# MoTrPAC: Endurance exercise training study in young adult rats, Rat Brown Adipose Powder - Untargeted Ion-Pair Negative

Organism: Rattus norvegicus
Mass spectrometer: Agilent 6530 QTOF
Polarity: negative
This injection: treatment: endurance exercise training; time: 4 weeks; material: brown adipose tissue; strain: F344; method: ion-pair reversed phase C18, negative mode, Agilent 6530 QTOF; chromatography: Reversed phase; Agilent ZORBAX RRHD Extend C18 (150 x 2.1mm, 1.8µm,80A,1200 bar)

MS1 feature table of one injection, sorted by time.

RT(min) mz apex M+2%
2.23 289.184 6.9e3 -
2.23 639.297 4.8e3 -
2.23 469.135 4.6e3 -
2.23 451.164 4.5e3 -
2.23 568.224 3.8e3 -
2.23 601.272 3.7e3 -
2.23 651.251 3.6e3 -
2.23 442.261 3.4e3 -
2.23 701.230 2.8e3 -
2.23 672.194 2.8e3 -
2.23 501.147 2.7e3 -
2.23 492.240 2.7e3 -
2.23 604.243 2.6e3 -
2.23 467.047 2.4e3 -
2.23 786.355 2.4e3 -
2.23 736.377 2.4e3 -
2.23 400.057 2.2e3 -
2.24 457.179 4.1e3 -
2.24 507.160 3.8e3 -
2.24 310.122 2.9e3 -
2.24 570.137 2.7e3 -
2.24 836.341 2.4e3 -
2.26 325.042 1.1e4 -
2.26 533.168 3.1e3 -
2.26 551.137 3.1e3 -
2.26 620.120 2.6e3 -
2.28 398.062 4.2e3 -
2.28 380.090 3.8e3 -
2.28 424.140 3.5e3 -
2.28 386.107 2.4e3 -
2.28 480.067 2.3e3 -
2.29 464.038 3.7e3 -
2.29 326.988 3.5e3 -
2.31 299.006 6.6e3 -
2.31 381.009 4.9e3 -
2.31 446.067 4.0e3 -
2.31 463.012 3.9e3 -
2.31 398.981 3.9e3 -
2.31 458.103 3.3e3 -
2.31 395.096 3.0e3 -
2.31 616.088 2.8e3 -
2.31 490.097 2.5e3 -
2.31 634.063 2.4e3 -
2.31 554.126 2.4e3 -
2.31 554.056 2.2e3 -
2.33 534.085 4.7e3 -
2.33 472.053 3.6e3 -
2.33 401.053 3.4e3 -
2.33 345.992 2.3e3 -
2.34 523.157 8.8e3 -
2.34 294.095 6.4e3 -
2.34 529.177 4.5e3 -
2.34 599.143 3.6e3 -
2.34 770.188 2.6e3 -
2.34 682.259 2.3e3 -
2.36 447.172 1.0e4 -
2.36 594.230 1.0e4 -
2.36 306.052 9.0e3 -
2.36 694.208 4.7e3 -
2.36 246.028 4.4e3 -
2.36 543.127 3.7e3 -
2.36 676.234 3.5e3 -
2.36 442.156 3.5e3 -
2.36 517.041 2.9e3 -
2.36 519.039 2.4e3 -
2.36 218.111 2.3e3 -
2.36 696.209 2.2e3 -
2.38 459.126 1.0e4 44
2.38 417.066 9.2e3 -
2.38 612.203 8.2e3 50
2.38 671.324 8.0e3 -
2.38 215.065 7.6e3 -
2.38 435.039 5.4e3 -
2.38 689.296 4.5e3 -
2.38 659.286 3.8e3 -
2.38 812.362 3.6e3 -
2.38 723.224 3.1e3 -
2.38 456.123 2.8e3 -
2.38 752.346 2.6e3 -
2.38 677.341 2.6e3 -
2.38 179.056 2.6e3 -
2.38 741.288 2.4e3 -
2.38 983.408 2.3e3 -
2.38 687.290 2.3e3 -
2.38 918.355 2.2e3 -
2.38 596.135 2.2e3 -
2.38 720.265 2.2e3 -
2.39 607.293 1.1e4 39
2.39 454.217 1.0e4 45
2.39 132.924 1.0e4 -
2.39 595.338 9.2e3 -
2.39 136.108 7.1e3 -
2.39 277.084 6.6e3 -
2.39 536.219 6.6e3 41
2.39 889.454 6.5e3 -
2.39 270.006 6.3e3 -
2.39 310.151 6.1e3 -
2.39 907.426 5.9e3 49
2.39 110.025 5.3e3 -
2.39 368.077 5.2e3 -
2.39 748.328 4.9e3 -
2.39 524.265 4.9e3 -
2.39 115.921 4.8e3 -
2.39 836.353 4.8e3 49
2.39 895.473 4.5e3 -
2.39 765.279 4.4e3 47
2.39 445.194 4.1e3 -
2.39 730.359 3.9e3 -
2.39 383.143 3.9e3 -
2.39 741.191 3.8e3 59
2.39 594.136 3.7e3 -
2.39 1060.502 3.6e3 -
2.39 913.446 3.6e3 -
2.39 299.138 3.5e3 -
2.39 308.046 3.5e3 -
2.39 588.213 3.4e3 -
2.39 453.201 3.4e3 -
2.39 397.142 3.4e3 -
2.39 824.401 3.4e3 -
2.39 317.102 3.4e3 -
2.39 375.011 3.2e3 -
2.39 465.146 3.2e3 -
2.39 867.323 3.1e3 -
2.39 534.214 3.1e3 -
2.39 606.282 3.0e3 -
2.39 1042.531 2.9e3 -
2.39 528.200 2.9e3 -
2.39 527.198 2.9e3 -
2.39 681.276 2.9e3 -
2.39 381.137 2.7e3 -
2.39 1054.484 2.6e3 -
2.39 989.431 2.6e3 -
2.39 295.205 2.6e3 -
2.39 883.436 2.6e3 -
2.39 670.217 2.5e3 -
2.39 842.372 2.5e3 -
2.39 375.121 2.5e3 -
2.39 588.318 2.4e3 -
2.39 901.490 2.4e3 -
2.39 577.219 2.3e3 -
2.39 487.090 2.3e3 -
2.39 695.226 2.2e3 -
2.41 754.350 1.2e4 43
2.41 665.304 1.1e4 -
2.41 742.396 1.1e4 -
2.41 588.115 7.8e3 47
2.41 114.934 7.5e3 -
2.41 423.083 7.1e3 -
2.41 570.143 5.9e3 -
2.41 100.934 5.7e3 -
2.41 452.211 5.6e3 -
2.41 760.369 5.5e3 57
2.41 714.247 5.2e3 62
2.41 576.160 5.0e3 -
2.41 818.380 4.8e3 -
2.41 605.288 4.8e3 -
2.41 371.189 4.2e3 -
2.41 677.257 4.1e3 -
2.41 606.185 4.0e3 48
2.41 446.195 4.0e3 -
2.41 830.333 3.9e3 -
2.41 901.407 3.9e3 -
2.41 599.272 3.7e3 -
2.41 748.415 3.7e3 -
2.41 759.261 3.2e3 70
2.41 758.364 3.2e3 -
2.41 200.057 3.2e3 -
2.41 303.045 3.1e3 -
2.41 1066.524 3.0e3 -
2.41 613.311 2.8e3 -
2.41 894.268 2.7e3 -
2.41 747.212 2.7e3 -
2.41 1048.546 2.6e3 -
2.41 849.345 2.6e3 -
2.41 567.189 2.5e3 -
2.41 437.040 2.4e3 -
2.41 358.235 2.4e3 -
2.41 380.129 2.3e3 -
2.41 898.279 2.3e3 -
2.43 99.926 1.2e4 -
2.43 683.277 8.3e3 53
2.43 561.171 8.1e3 47
2.43 558.163 4.8e3 -
2.43 696.275 4.3e3 -
2.43 747.307 4.2e3 -
2.43 702.291 3.5e3 -
2.43 618.224 2.9e3 -
2.43 432.032 2.8e3 -
2.43 432.072 2.6e3 -
2.43 672.325 2.3e3 -
2.43 379.173 2.3e3 -
2.43 457.127 2.3e3 -
2.43 418.069 2.2e3 -
2.43 537.109 2.2e3 -
2.44 549.216 7.4e3 -
2.44 541.129 6.8e3 -
2.44 600.251 5.2e3 -
2.44 430.078 4.5e3 -
2.44 118.929 4.3e3 -
2.44 519.249 3.2e3 -
2.44 688.187 3.2e3 -
2.44 643.174 3.0e3 -
2.44 402.159 2.9e3 -
2.44 61.989 2.7e3 -
2.44 753.331 2.6e3 -
2.44 625.131 2.4e3 -
2.44 431.081 2.3e3 -
2.44 543.198 2.3e3 -
2.46 388.053 7.7e3 45
2.46 478.142 4.4e3 -
2.46 535.111 3.8e3 -
2.46 617.114 3.5e3 -
2.46 625.202 3.4e3 -
2.46 517.139 3.2e3 -
2.46 631.218 2.5e3 -
2.46 523.058 2.5e3 -
2.46 303.943 2.2e3 -
2.48 487.132 7.6e3 -
2.48 470.056 6.4e3 -
2.48 376.098 5.3e3 -
2.48 111.021 4.7e3 -
2.48 546.041 4.7e3 45
2.48 623.133 4.6e3 -
2.48 605.160 4.2e3 -
2.48 499.068 3.5e3 -
2.48 472.126 3.4e3 -
2.48 699.117 3.1e3 -
2.48 572.101 2.5e3 -
2.49 359.003 1.2e4 93
2.49 325.066 9.2e3 -
2.49 452.083 9.0e3 -
2.49 534.084 5.0e3 -
2.49 628.043 3.9e3 -
2.49 554.128 3.4e3 -
2.49 407.068 3.0e3 -
2.49 512.081 2.7e3 -
2.49 382.981 2.6e3 -
2.49 554.059 2.4e3 -
2.49 133.924 2.4e3 -
2.49 616.088 2.3e3 -
2.51 552.059 4.8e3 -
2.51 441.006 4.4e3 -
2.51 528.069 3.1e3 -
2.51 610.071 2.9e3 -
2.51 570.055 2.7e3 -
2.51 634.060 2.6e3 -
2.51 710.046 2.3e3 -
2.53 401.052 3.9e3 -
2.53 494.072 2.5e3 -
2.53 523.010 2.4e3 -
2.53 287.162 2.2e3 -
2.54 141.017 1.2e4 -
2.54 158.939 8.9e3 -
2.54 143.992 2.5e3 -
2.54 506.022 2.4e3 -
2.56 318.976 2.6e3 -
2.56 720.975 2.2e3 -
2.58 299.006 1.2e4 -
2.58 381.009 1.1e4 -
2.58 538.998 5.4e3 -
2.58 456.996 5.2e3 -
2.58 638.971 4.5e3 57
2.58 576.939 3.0e3 -
2.58 368.923 2.5e3 -
2.58 218.007 2.3e3 -
2.58 410.939 2.3e3 -
2.58 714.958 2.3e3 -
2.58 450.924 2.2e3 -
2.58 374.926 2.2e3 -
2.59 463.012 8.4e3 -
2.59 474.968 8.2e3 -
2.59 556.971 7.3e3 -
2.59 296.901 4.0e3 -
2.59 558.965 3.9e3 -
2.59 400.979 3.5e3 -
2.59 492.951 2.8e3 -
2.59 614.923 2.4e3 -
2.59 378.903 2.4e3 -
2.61 574.949 4.1e3 -
2.61 416.979 3.8e3 -
2.61 545.016 3.5e3 -
2.61 305.023 3.0e3 -
2.61 494.936 2.5e3 -
2.61 291.989 2.5e3 -
2.61 390.860 2.3e3 -
2.61 680.957 2.3e3 -
2.61 478.984 2.2e3 -
2.63 480.985 8.2e3 38
2.63 236.972 6.4e3 -
2.63 340.995 3.6e3 -
2.63 562.986 3.6e3 -
2.63 510.935 2.8e3 -
2.63 394.962 2.5e3 -
2.63 511.952 2.5e3 -
2.63 435.964 2.4e3 -
2.63 632.954 2.4e3 -
2.63 594.930 2.2e3 -
2.64 374.992 7.8e3 -
2.64 316.979 6.6e3 -
2.64 392.965 5.6e3 -
2.64 422.999 4.8e3 -
2.64 476.964 3.7e3 -
2.64 580.986 3.1e3 -
2.64 505.001 3.0e3 -
2.64 534.925 2.9e3 -
2.64 387.027 2.8e3 -
2.64 396.877 2.6e3 -
2.64 656.951 2.6e3 -
2.64 616.926 2.3e3 -
2.64 429.950 2.2e3 -
2.66 398.982 7.2e3 -
2.66 592.938 2.7e3 -
2.66 522.973 2.2e3 -
2.68 516.955 4.3e3 63
2.68 434.950 4.3e3 -
2.68 498.983 4.2e3 -
2.68 598.958 2.9e3 -
2.69 232.869 4.1e3 -
2.69 532.929 2.5e3 -
2.71 438.973 2.6e3 -
2.76 805.986 1.2e4 -
2.76 955.971 3.7e3 -
2.79 418.141 2.5e3 -
3.04 129.061 5.2e3 -
3.06 305.023 2.9e3 -
3.13 387.118 5.4e3 -
3.13 276.941 2.7e3 -
3.14 216.854 1.1e4 -
3.14 217.854 3.2e3 -
3.16 440.967 2.4e3 -
3.21 232.869 4.1e3 -
3.21 474.968 4.1e3 -
3.23 598.957 2.6e3 -
3.23 296.901 2.4e3 -
3.24 558.959 2.2e3 -
3.26 436.949 2.3e3 -
3.28 340.994 4.5e3 -
3.28 505.000 2.9e3 -
3.28 368.923 2.6e3 -
3.29 400.978 3.0e3 -
3.29 410.939 2.4e3 -
3.31 480.985 3.8e3 -
3.33 576.936 2.3e3 -
3.34 422.998 4.9e3 -
3.34 534.921 2.7e3 -
3.36 434.951 4.4e3 -
3.36 476.964 2.3e3 -
3.38 352.948 2.4e3 -
3.43 365.919 3.0e3 -
3.43 189.958 2.4e3 -
3.48 429.949 2.5e3 -
3.49 299.006 7.9e3 -
3.51 416.980 3.5e3 -
3.51 267.935 3.0e3 -
3.52 158.939 7.1e3 -
3.52 498.983 3.9e3 -
3.52 347.947 2.6e3 -
3.52 334.977 2.6e3 -
3.54 249.979 4.1e3 -
3.54 452.922 2.2e3 -
3.56 516.955 4.0e3 -
3.56 556.970 3.6e3 -
3.56 435.964 2.3e3 -
3.57 482.980 2.8e3 -
3.59 291.989 5.0e3 -
3.61 383.015 3.9e3 -
3.61 406.992 3.9e3 -
3.61 431.080 3.7e3 -
3.61 465.017 3.2e3 -
3.61 633.123 2.7e3 -
3.61 118.927 2.5e3 -
3.62 349.076 1.1e4 -
3.62 425.063 7.9e3 -
3.62 443.035 7.8e3 41
3.62 130.944 5.7e3 -
3.62 557.137 5.3e3 -
3.62 385.009 5.2e3 -
3.62 507.066 4.7e3 -
3.62 440.028 4.1e3 -
3.62 591.073 2.8e3 -
3.62 529.923 2.6e3 -
3.62 589.067 2.5e3 -
3.62 588.066 2.4e3 -
3.64 117.929 4.6e3 -
3.64 114.935 3.2e3 -
3.64 135.032 2.3e3 -
3.66 452.076 2.4e3 -
3.67 436.108 7.1e3 -
3.72 351.016 3.5e3 -
3.72 516.047 2.8e3 -
3.74 102.056 6.1e3 -
3.76 215.961 1.2e4 4
3.76 132.923 7.9e3 -
3.76 346.011 7.8e3 11
3.76 201.981 6.7e3 -
3.76 115.921 6.4e3 -
3.76 227.960 4.3e3 -
3.76 128.035 3.4e3 -
3.77 366.999 9.7e3 -
3.77 349.019 9.2e3 -
